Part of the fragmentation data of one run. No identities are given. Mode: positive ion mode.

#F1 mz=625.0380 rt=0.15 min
x <- c(477.9894, 540.0059, 558.0168, 622.0284, 623.0322)
int <- c(0.04, 0.11, 0.04, 1.00, 0.18)

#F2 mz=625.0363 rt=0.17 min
x <- c(477.9890, 540.0059, 558.0164, 622.0288, 623.0320)
int <- c(0.05, 0.11, 0.04, 1.00, 0.18)

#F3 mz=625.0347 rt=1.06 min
x <- c(477.9889, 540.0055, 558.0171, 622.0286, 623.0316)
int <- c(0.05, 0.12, 0.04, 1.00, 0.19)

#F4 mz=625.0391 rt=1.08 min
x <- c(477.9897, 540.0064, 558.0167, 622.0288, 623.0318)
int <- c(0.05, 0.13, 0.04, 1.00, 0.17)

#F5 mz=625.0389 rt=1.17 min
x <- c(477.9893, 540.0056, 558.0176, 622.0290, 623.0320)
int <- c(0.05, 0.12, 0.04, 1.00, 0.17)

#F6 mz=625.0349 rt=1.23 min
x <- c(477.9896, 540.0059, 558.0170, 622.0292, 623.0322)
int <- c(0.05, 0.13, 0.05, 1.00, 0.18)

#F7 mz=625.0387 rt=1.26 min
x <- c(475.9936, 477.9905, 540.0067, 558.0166, 622.0290, 623.0315)
int <- c(0.03, 0.05, 0.12, 0.05, 1.00, 0.18)

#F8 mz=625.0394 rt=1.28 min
x <- c(477.9896, 540.0059, 558.0165, 622.0290, 623.0320)
int <- c(0.05, 0.12, 0.04, 1.00, 0.19)

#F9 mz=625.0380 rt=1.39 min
x <- c(393.9713, 477.9905, 540.0065, 558.0152, 622.0292, 623.0314)
int <- c(0.03, 0.05, 0.12, 0.05, 1.00, 0.18)

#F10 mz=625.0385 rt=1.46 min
x <- c(393.9703, 475.9939, 477.9894, 540.0065, 558.0159, 622.0289, 623.0317)
int <- c(0.03, 0.03, 0.04, 0.13, 0.05, 1.00, 0.18)

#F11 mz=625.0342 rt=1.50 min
x <- c(477.9883, 540.0068, 558.0167, 622.0289, 623.0321)
int <- c(0.04, 0.11, 0.04, 1.00, 0.17)

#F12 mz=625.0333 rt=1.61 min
x <- c(477.9893, 540.0060, 558.0164, 622.0289, 623.0321)
int <- c(0.04, 0.11, 0.04, 1.00, 0.18)

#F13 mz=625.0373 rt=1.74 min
x <- c(475.9926, 477.9889, 540.0067, 558.0166, 622.0291, 623.0324)
int <- c(0.04, 0.05, 0.12, 0.05, 1.00, 0.17)

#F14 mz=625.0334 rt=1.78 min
x <- c(475.9937, 477.9902, 540.0060, 558.0176, 622.0291, 623.0324)
int <- c(0.03, 0.05, 0.12, 0.04, 1.00, 0.18)

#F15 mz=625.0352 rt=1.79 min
x <- c(477.9887, 540.0063, 558.0174, 622.0291, 623.0319)
int <- c(0.04, 0.11, 0.04, 1.00, 0.17)

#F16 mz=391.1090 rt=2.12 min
x <- c(124.9934, 135.0441, 138.0664, 142.9995, 145.0222, 163.0386, 170.9965, 195.0870, 196.0879, 218.9963, 237.0063, 249.0293, 255.0192, 269.0539, 273.0296)
int <- c(0.04, 0.06, 0.21, 0.07, 0.03, 0.23, 0.03, 1.00, 0.06, 0.04, 0.04, 0.05, 0.05, 0.04, 0.09)

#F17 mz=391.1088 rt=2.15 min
x <- c(117.0324, 135.0436, 136.0468, 138.0649, 139.0702, 143.0017, 161.0135, 163.0388, 185.0131, 189.0139, 195.0872, 196.0921, 237.0075, 249.0273, 269.0519, 273.0271, 287.0662, 357.0721)
int <- c(0.05, 0.08, 0.04, 0.16, 0.04, 0.06, 0.06, 0.34, 0.04, 0.04, 1.00, 0.07, 0.06, 0.06, 0.04, 0.10, 0.08, 0.04)

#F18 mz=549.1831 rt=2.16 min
x <- c(138.0665, 163.0387, 164.0424, 195.0872, 196.0903)
int <- c(0.04, 0.27, 0.03, 1.00, 0.12)

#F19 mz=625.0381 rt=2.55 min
x <- c(477.9889, 540.0059, 558.0172, 622.0287, 623.0317)
int <- c(0.05, 0.12, 0.04, 1.00, 0.18)

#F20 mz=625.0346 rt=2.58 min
x <- c(475.9933, 477.9897, 540.0056, 558.0165, 622.0291, 623.0323)
int <- c(0.03, 0.05, 0.13, 0.05, 1.00, 0.17)

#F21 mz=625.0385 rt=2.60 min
x <- c(477.9896, 540.0063, 558.0168, 622.0286, 623.0321)
int <- c(0.05, 0.12, 0.04, 1.00, 0.19)

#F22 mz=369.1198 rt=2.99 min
x <- c(58.9597, 117.0331, 135.0424, 145.0267, 163.0399, 164.0412)
int <- c(0.05, 0.05, 0.16, 0.10, 1.00, 0.10)

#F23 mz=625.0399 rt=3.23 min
x <- c(477.9896, 540.0057, 558.0171, 622.0292, 623.0326)
int <- c(0.05, 0.11, 0.04, 1.00, 0.17)

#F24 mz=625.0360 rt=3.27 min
x <- c(475.9938, 477.9904, 540.0060, 558.0164, 622.0291, 623.0319)
int <- c(0.03, 0.05, 0.12, 0.04, 1.00, 0.18)

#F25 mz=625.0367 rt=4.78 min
x <- c(477.9886, 540.0063, 558.0159, 622.0287, 623.0311)
int <- c(0.04, 0.11, 0.05, 1.00, 0.18)

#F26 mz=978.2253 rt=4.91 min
x <- c(357.2042, 358.2111, 644.0132, 645.0142, 939.4758)
int <- c(0.49, 0.15, 1.00, 0.17, 0.04)

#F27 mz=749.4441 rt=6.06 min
x <- c(523.2850, 636.3519, 637.3604, 749.4442)
int <- c(0.05, 0.16, 0.09, 1.00)

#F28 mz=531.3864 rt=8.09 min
x <- c(531.2584, 531.2997, 531.3848)
int <- c(0.06, 0.05, 1.00)

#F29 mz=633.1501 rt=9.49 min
x <- c(158.9661, 633.1500)
int <- c(0.04, 1.00)

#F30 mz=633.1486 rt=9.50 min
x <- c(633.1478, 633.4503)
int <- c(1.00, 0.03)

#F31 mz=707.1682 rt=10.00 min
x <- c(200.9488, 707.1673)
int <- c(0.03, 1.00)

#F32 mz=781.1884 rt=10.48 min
x <- c(295.8848, 317.8801, 781.1858)
int <- c(0.05, 0.06, 1.00)

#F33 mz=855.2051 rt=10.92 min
x <- c(216.9214, 317.8756, 855.2047)
int <- c(0.07, 0.06, 1.00)

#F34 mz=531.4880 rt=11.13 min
x <- c(90.9743, 158.9627, 195.9695, 226.9548, 531.4861)
int <- c(0.07, 0.08, 0.06, 0.07, 1.00)

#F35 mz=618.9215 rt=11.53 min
x <- c(152.9665, 158.9644, 195.9682, 216.9220, 237.9782, 269.9528, 295.8991, 351.9586, 368.9542, 393.9701, 415.9691, 455.9895, 475.9944, 477.9838, 540.0067, 558.0169, 615.5781, 616.5827)
int <- c(0.20, 0.15, 0.12, 0.13, 0.14, 0.12, 0.31, 0.21, 0.12, 0.28, 0.22, 0.23, 0.24, 0.38, 1.00, 0.36, 0.14, 0.21)

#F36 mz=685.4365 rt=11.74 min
x <- c(685.4366)
int <- c(1.00)

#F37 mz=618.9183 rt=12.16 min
x <- c(158.9651, 195.9718, 226.9494, 368.9502, 393.9744, 413.9768, 415.9702, 475.9936, 477.9908, 540.0051, 541.0236, 558.0192, 615.5784, 616.5857)
int <- c(0.14, 0.14, 0.12, 0.26, 0.16, 0.23, 0.15, 0.32, 0.34, 1.00, 0.14, 0.21, 0.96, 0.85)

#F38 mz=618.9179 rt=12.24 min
x <- c(237.9810, 295.8915, 331.9562, 351.9598, 368.9543, 393.9732, 413.9775, 455.9751, 475.9983, 477.9899, 540.0045, 558.0172, 615.5798, 616.5792)
int <- c(0.17, 0.14, 0.20, 0.17, 0.24, 0.13, 0.19, 0.18, 0.19, 0.24, 1.00, 0.34, 0.69, 0.59)

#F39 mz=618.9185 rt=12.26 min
x <- c(152.9646, 173.9877, 295.8922, 331.9518, 351.9653, 368.9532, 393.9860, 415.9760, 475.9901, 477.9885, 540.0065, 558.0164, 615.5810, 616.5834)
int <- c(0.18, 0.19, 0.17, 0.23, 0.20, 0.19, 0.16, 0.16, 0.41, 0.26, 1.00, 0.33, 0.75, 0.64)

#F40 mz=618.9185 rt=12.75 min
x <- c(329.9595, 393.9672, 413.9762, 415.9737, 455.9904, 475.9961, 477.9904, 540.0087, 558.0225, 615.5792, 616.5796)
int <- c(0.15, 0.17, 0.21, 0.26, 0.23, 0.30, 0.53, 1.00, 0.42, 0.35, 0.15)

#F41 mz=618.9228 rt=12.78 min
x <- c(173.9878, 237.9763, 263.9665, 290.9323, 331.9556, 368.9530, 393.9675, 413.9702, 455.9886, 475.9966, 477.9951, 540.0057, 558.0163, 615.5839, 616.5815)
int <- c(0.18, 0.23, 0.20, 0.18, 0.22, 0.45, 0.24, 0.24, 0.27, 0.38, 0.62, 1.00, 0.36, 0.41, 0.34)

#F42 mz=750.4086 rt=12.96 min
x <- c(317.8757, 368.9509, 436.9332, 541.9390, 709.3821, 710.3822, 711.3797, 712.3834)
int <- c(0.12, 0.04, 0.05, 0.05, 1.00, 0.51, 0.50, 0.17)

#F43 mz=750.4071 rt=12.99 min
x <- c(317.8774, 709.3826, 710.3854, 711.3811, 712.3846, 713.3918)
int <- c(0.03, 1.00, 0.50, 0.52, 0.15, 0.06)

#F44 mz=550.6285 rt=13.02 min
x <- c(195.9701, 550.6299)
int <- c(0.06, 1.00)

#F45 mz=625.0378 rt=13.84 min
x <- c(475.9935, 477.9896, 540.0065, 558.0179, 622.0291, 623.0318)
int <- c(0.03, 0.04, 0.12, 0.04, 1.00, 0.18)

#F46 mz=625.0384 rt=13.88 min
x <- c(477.9891, 540.0060, 558.0164, 622.0287, 623.0319)
int <- c(0.04, 0.12, 0.04, 1.00, 0.18)

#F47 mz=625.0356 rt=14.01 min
x <- c(475.9936, 477.9895, 540.0056, 558.0172, 622.0287, 623.0318)
int <- c(0.03, 0.05, 0.12, 0.04, 1.00, 0.18)

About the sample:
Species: Coffea arabica
Acquired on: maXis
Run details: latitude and longitude as deposited: 32.87 N, 117.23 W; material: solid coffee (ground or whole beans); extract: ethanol-water (19:1); method: C18 reverse phase UHPLC, maXis Impact HD, ESI positive; coffee form: ground
Study: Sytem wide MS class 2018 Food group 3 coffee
